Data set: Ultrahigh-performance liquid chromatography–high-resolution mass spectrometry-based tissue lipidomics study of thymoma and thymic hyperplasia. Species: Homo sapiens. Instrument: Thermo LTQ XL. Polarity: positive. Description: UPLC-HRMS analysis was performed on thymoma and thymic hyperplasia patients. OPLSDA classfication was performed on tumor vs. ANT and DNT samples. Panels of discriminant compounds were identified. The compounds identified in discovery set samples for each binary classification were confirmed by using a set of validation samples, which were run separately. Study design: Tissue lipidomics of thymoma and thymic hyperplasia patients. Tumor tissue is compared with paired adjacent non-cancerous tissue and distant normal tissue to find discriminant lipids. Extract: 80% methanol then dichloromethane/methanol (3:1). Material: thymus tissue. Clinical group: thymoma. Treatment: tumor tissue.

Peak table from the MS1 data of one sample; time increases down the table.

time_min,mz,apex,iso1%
7.48,660.553,1.4e4,60
7.48,766.503,1.3e4,47
7.48,612.590,6.3e3,-
7.49,705.620,1.3e4,42
7.49,705.563,1.3e4,-
7.49,934.624,9.9e3,-
7.49,762.597,7.2e3,41
7.49,794.756,7.1e3,-
7.49,810.556,6.9e3,-
7.49,705.632,5.6e3,-
7.49,794.607,5.6e3,-
7.51,384.345,2.8e4,-
7.51,887.562,2.6e4,-
7.51,628.535,8.4e3,-
7.51,904.678,7.3e3,-
7.51,818.627,5.8e3,-
7.52,796.581,6.4e4,39
7.52,957.523,1.5e4,-
7.54,824.612,2.6e4,48
7.54,100.734,2.5e4,-
7.54,810.629,1.4e4,-
7.54,544.455,8.2e3,-
7.54,808.547,7.8e3,-
7.54,226.150,6.4e3,-
7.56,930.602,5.6e4,47
7.56,932.618,5.0e4,50
7.56,627.532,1.8e4,-
7.56,888.565,1.3e4,50
7.57,524.501,5.9e4,29
7.57,569.559,1.4e4,-
7.57,958.526,8.9e3,-
7.59,904.632,2.4e4,42
7.59,904.554,2.2e4,53
7.59,909.541,2.0e4,38
7.59,196.798,1.3e4,-
7.59,808.616,1.1e4,46
7.59,808.559,1.1e4,-
7.59,758.540,9.9e3,-
7.59,813.623,7.3e3,-
7.59,766.602,6.5e3,-
7.62,785.701,6.2e3,-
7.64,196.794,9.4e3,-
7.65,784.525,4.1e4,41
7.65,785.527,1.9e4,-
7.65,785.646,1.9e4,-
7.65,494.563,1.3e4,44
7.65,784.309,6.4e3,116
7.65,787.142,5.9e3,-
7.67,784.651,4.1e4,49
7.67,784.477,2.1e4,49
7.67,775.545,1.3e4,-
7.67,844.616,8.0e3,-
7.67,794.758,7.9e3,-
7.67,429.253,6.4e3,-
7.67,785.754,6.1e3,-
7.67,196.274,5.9e3,-
7.67,784.322,5.7e3,-
7.68,198.689,1.1e4,-
7.68,784.347,1.0e4,191
7.68,784.334,9.7e3,87
7.68,784.903,7.8e3,80
7.68,784.880,6.9e3,71
7.68,785.439,6.1e3,97
7.68,808.629,5.9e3,-
7.68,784.296,5.9e3,127
7.70,196.148,2.0e4,15
7.70,196.799,2.0e4,-
7.70,787.609,1.5e4,-
7.70,785.497,1.1e4,-
7.70,794.556,9.9e3,-
7.70,196.399,9.4e3,-
7.70,282.279,9.3e3,-
7.70,784.273,7.0e3,126
7.70,627.493,6.4e3,-
7.70,785.467,5.8e3,-
7.70,785.768,5.7e3,-
7.71,806.563,2.8e4,55
7.71,900.551,1.4e4,-
7.71,719.594,1.2e4,-
7.71,785.695,9.9e3,-
7.71,784.890,6.9e3,90
7.73,762.527,5.9e4,40
7.73,784.672,1.8e4,60
7.73,784.484,1.7e4,55
7.73,784.707,1.4e4,53
7.73,785.451,6.2e3,-
7.74,784.554,7.0e4,52
7.74,784.538,4.2e4,61
7.74,784.514,3.3e4,52
7.74,784.660,3.0e4,52
7.74,774.542,2.7e4,-
7.74,784.450,1.3e4,48
7.74,784.867,7.7e3,-
7.74,784.832,7.6e3,-
7.74,784.966,5.8e3,-
7.74,749.576,5.5e3,-
7.76,784.639,2.7e4,-
7.76,196.800,1.8e4,-
7.76,810.518,7.9e3,82
7.76,785.734,6.9e3,-
7.76,965.832,6.3e3,-
7.76,719.530,6.0e3,-
7.78,810.669,1.3e4,53
7.78,901.553,8.7e3,-
7.79,810.525,1.5e4,44
7.79,810.544,1.5e4,56
7.79,833.582,8.1e3,-
7.81,694.563,5.9e3,-
7.82,784.496,1.9e4,-
7.82,198.690,1.1e4,-
7.82,202.652,8.8e3,-
7.82,563.532,8.2e3,-
7.82,138.054,6.2e3,-
7.82,811.679,5.8e3,-
7.84,273.493,1.3e4,-
7.84,588.543,1.1e4,-
7.86,810.572,3.2e4,62
7.86,810.650,1.6e4,65
7.86,832.578,1.1e4,-
7.86,810.691,7.3e3,80
7.86,926.565,7.0e3,-
7.86,198.692,6.0e3,-
7.87,692.557,9.0e4,29
7.87,196.796,1.4e4,-
7.87,774.602,8.6e3,66
7.87,682.537,8.6e3,43
7.87,608.589,6.6e3,-
7.87,231.116,5.7e3,-
7.89,822.596,7.1e4,38
7.89,813.562,1.1e4,-
7.89,429.273,6.4e3,-
7.89,710.568,5.9e3,56
7.92,610.233,9.5e3,62
7.92,610.138,9.4e3,63
7.94,633.601,1.3e4,-
7.95,638.213,7.8e4,35
7.95,611.148,7.5e3,-
7.98,768.636,1.6e4,-
8.00,611.204,1.7e4,43
8.00,640.209,1.6e4,-
8.00,769.561,1.6e4,-
8.00,610.227,6.4e3,-
8.00,634.605,5.7e3,-
8.02,768.627,2.4e4,52
8.02,562.528,2.2e4,-
8.02,610.146,1.1e4,-
8.02,136.061,6.6e3,-
8.03,794.655,1.3e4,-
8.03,192.150,8.5e3,-
8.03,768.513,7.9e3,66
8.03,769.540,7.4e3,-
8.03,807.633,5.7e3,-
8.05,794.577,4.3e4,58
8.05,794.643,4.2e4,36
8.05,795.638,2.4e4,-
8.05,794.662,1.6e4,-
8.05,795.566,1.5e4,-
8.05,196.800,1.4e4,-
8.05,198.683,9.5e3,-
8.05,769.663,6.5e3,-
8.06,794.557,1.8e4,-
8.06,794.538,1.6e4,52
8.06,790.568,1.1e4,71
8.06,794.734,1.0e4,-
8.06,198.686,9.4e3,-
8.06,884.555,8.8e3,58
8.06,429.281,6.7e3,-
8.06,836.641,6.7e3,-
8.06,815.560,6.2e3,-
8.08,719.576,7.1e4,20
8.08,607.586,2.5e4,-
8.08,702.585,1.4e4,-
8.08,816.584,1.4e4,-
8.08,614.186,1.1e4,-
8.08,198.653,9.8e3,-
8.08,818.564,9.5e3,54
8.08,212.149,9.2e3,-
8.08,186.043,7.9e3,-
8.09,502.291,5.9e4,19
8.09,742.572,3.4e4,47
8.09,768.653,1.7e4,49
8.09,768.662,1.2e4,45
8.09,768.684,1.2e4,46
8.09,768.486,9.6e3,55
8.09,768.504,9.2e3,61
8.09,910.570,8.5e3,60
8.09,795.658,7.7e3,-
8.09,795.706,6.7e3,-
8.09,589.548,6.0e3,-
8.11,528.306,6.3e3,-
8.11,768.475,6.0e3,-
8.13,794.569,3.5e4,-
8.13,792.570,2.0e4,47
8.13,794.682,1.6e4,24
8.13,794.713,1.3e4,54
8.13,794.490,1.2e4,-
8.13,768.694,9.3e3,57
8.13,794.694,7.1e3,55
8.13,794.754,6.7e3,-
8.13,768.494,6.5e3,-
8.14,794.631,4.0e4,-
8.14,795.584,1.9e4,-
8.14,817.587,8.3e3,-
8.14,794.743,7.9e3,-
8.14,794.506,7.4e3,-
8.16,522.594,9.9e3,-
8.19,608.590,7.6e3,-
8.19,198.694,7.0e3,-
8.21,795.552,6.7e3,-
8.26,660.637,1.3e4,-
8.26,196.801,1.3e4,-
8.27,810.563,2.5e4,53
8.27,724.496,1.3e4,40
8.27,522.522,1.2e4,37
8.27,724.551,1.1e4,47
8.27,746.507,7.3e3,60
8.27,862.618,6.7e3,-
8.29,594.579,1.1e4,47
8.29,810.660,8.7e3,-
8.31,798.598,6.4e4,41
8.31,860.612,4.6e4,-
8.31,814.609,8.7e3,-
8.31,202.652,6.2e3,-
8.32,832.579,7.7e3,-
8.32,837.596,6.6e3,-
8.32,198.695,6.5e3,-
8.35,640.550,3.6e4,43
8.35,810.517,5.9e3,-
8.35,810.692,5.7e3,64
8.37,198.690,8.9e3,-
8.37,280.162,7.6e3,-
8.39,685.608,3.3e4,41
8.39,268.299,2.4e4,-
8.39,104.070,2.2e4,-
8.39,810.671,9.5e3,49
8.39,810.529,9.1e3,-
8.39,114.065,8.3e3,-
8.40,708.478,1.4e4,-
8.40,311.330,1.1e4,30
8.40,810.539,7.7e3,46
8.40,429.288,6.0e3,-
8.42,780.550,1.1e4,53
8.42,708.465,6.6e3,-
8.42,780.587,6.4e3,-
8.42,385.349,6.3e3,-
8.42,708.555,6.1e3,-
8.45,754.536,5.6e4,37
8.45,103.111,2.1e4,-
8.45,930.603,1.4e4,64
8.45,765.575,1.1e4,34
8.47,100.735,1.9e4,-
8.47,807.613,1.1e4,53
8.47,731.489,8.1e3,42
8.47,800.614,7.7e3,80
8.47,709.540,7.3e3,-
8.47,709.483,7.0e3,-
8.47,836.642,6.2e3,-
8.47,167.012,6.2e3,-
8.47,685.432,5.9e3,60
8.48,862.629,6.7e4,55
8.48,582.507,9.9e3,41
8.48,680.512,8.1e3,46
8.48,551.300,7.2e3,57
8.48,711.623,7.2e3,47
8.48,151.096,6.4e3,-
8.50,764.570,2.1e4,-
8.50,110.059,1.2e4,-
8.50,934.634,8.3e3,68
8.50,708.453,6.7e3,56
8.50,708.565,5.9e3,48
8.52,686.569,2.4e4,48
8.53,174.160,6.9e4,5
8.53,311.013,5.8e4,-
8.53,610.538,2.2e4,44
8.53,658.538,1.7e4,57
8.53,195.122,1.0e4,-
8.53,666.565,7.7e3,-
8.53,792.585,7.6e3,71
8.53,495.232,6.5e3,-
8.53,551.294,6.3e3,-
8.53,143.154,6.2e3,-
8.55,113.107,4.5e4,-
8.55,171.149,3.5e4,-
8.55,139.122,8.5e3,-
8.55,141.113,7.1e3,-
8.57,436.340,3.5e4,20
8.57,117.138,2.5e4,-
8.57,137.045,1.3e4,-
8.57,712.584,5.6e3,66
8.58,115.122,3.0e4,-
8.58,116.143,3.0e4,5
8.58,330.335,1.8e4,-
8.58,358.366,1.5e4,-
8.58,530.345,1.0e4,29
8.58,116.106,8.9e3,-
8.58,103.122,8.7e3,-
8.58,302.304,8.6e3,-
8.58,516.423,6.3e3,42
8.58,460.267,6.1e3,-
8.58,223.148,5.9e3,-
8.60,145.169,5.0e4,-
8.60,250.955,3.0e4,-
8.60,274.273,2.1e4,13
8.62,429.403,5.6e4,18
8.62,636.553,1.6e4,44
8.62,130.158,1.5e4,-
8.62,324.216,1.2e4,-
8.62,104.106,1.2e4,-
8.62,719.603,8.4e3,-
8.63,118.085,8.9e4,-
8.63,111.091,3.0e4,-
8.63,776.555,2.6e4,46
8.63,125.107,1.6e4,-
8.63,130.085,1.4e4,-
8.63,103.130,1.4e4,-
8.63,100.111,1.1e4,-
8.63,114.091,5.8e3,-
8.65,794.567,1.8e4,45
8.65,608.523,1.6e4,36
8.65,221.059,6.3e3,-
8.67,726.543,3.4e4,49
8.67,840.572,8.5e3,-
8.67,611.606,7.9e3,-
8.69,1121.086,1.9e4,78
8.69,1098.009,8.3e3,56
8.70,1076.027,4.6e4,72
8.70,538.532,2.5e4,30
8.70,538.500,1.8e4,34
8.70,560.499,1.7e4,38
8.70,846.631,1.1e4,-
8.70,538.483,7.3e3,-
8.70,538.474,5.9e3,-
8.72,744.604,6.5e3,-
8.73,734.496,2.9e4,49
8.75,839.559,3.7e4,-
8.75,734.831,1.1e4,-
8.75,778.570,1.1e4,-
8.75,608.480,5.7e3,-
8.76,734.525,5.8e4,-
8.76,734.475,4.6e4,50
8.76,734.703,1.9e4,38
8.76,700.526,1.8e4,-
8.76,734.449,1.8e4,53
8.76,734.298,1.2e4,109
8.76,734.888,1.2e4,-
8.76,836.539,6.4e3,-
8.76,735.733,5.7e3,-
8.78,734.287,1.7e4,91
8.78,538.539,1.4e4,-
8.78,734.846,1.1e4,89
8.78,736.888,1.1e4,-
8.78,183.770,1.0e4,-
8.78,851.537,1.0e4,-
8.78,538.493,9.4e3,-
8.78,734.871,9.2e3,-
8.78,520.490,6.2e3,-
8.79,736.597,2.3e4,-
8.79,734.311,1.1e4,105
8.79,734.214,9.7e3,-
8.79,735.149,9.0e3,200
8.79,734.197,8.6e3,-
8.79,735.328,8.4e3,76
8.79,740.386,6.4e3,-
8.79,735.162,6.1e3,-
8.79,1150.839,5.9e3,-
8.81,798.596,5.8e4,40
8.81,756.548,3.6e4,42
8.81,183.644,3.6e4,15
8.81,196.797,3.4e4,-
8.81,734.861,1.8e4,-
8.81,737.594,1.8e4,-
8.81,183.895,1.5e4,-
8.81,734.342,1.3e4,206
8.81,772.520,1.2e4,-
8.81,734.325,1.1e4,137
8.81,754.563,1.1e4,-
8.81,734.267,9.9e3,112
8.81,782.600,9.0e3,-
8.81,701.528,9.0e3,-
8.81,1149.352,8.6e3,-
8.81,840.559,8.4e3,-
8.81,734.945,7.1e3,-
8.81,629.520,6.1e3,-
8.81,1162.337,5.9e3,-
8.82,735.440,2.1e4,-
8.82,734.837,1.3e4,77
8.82,734.882,1.2e4,-
8.82,186.976,1.1e4,-
8.82,163.128,6.0e3,-
8.84,734.726,2.2e4,-
8.84,734.763,2.0e4,-
8.84,736.548,1.7e4,-
8.84,850.534,1.7e4,-
8.84,166.018,1.5e4,-
8.84,734.808,1.2e4,-
8.84,735.413,1.2e4,-
8.84,745.557,1.0e4,-
8.84,734.897,1.0e4,144
8.84,734.977,1.0e4,-
8.84,731.640,8.7e3,-
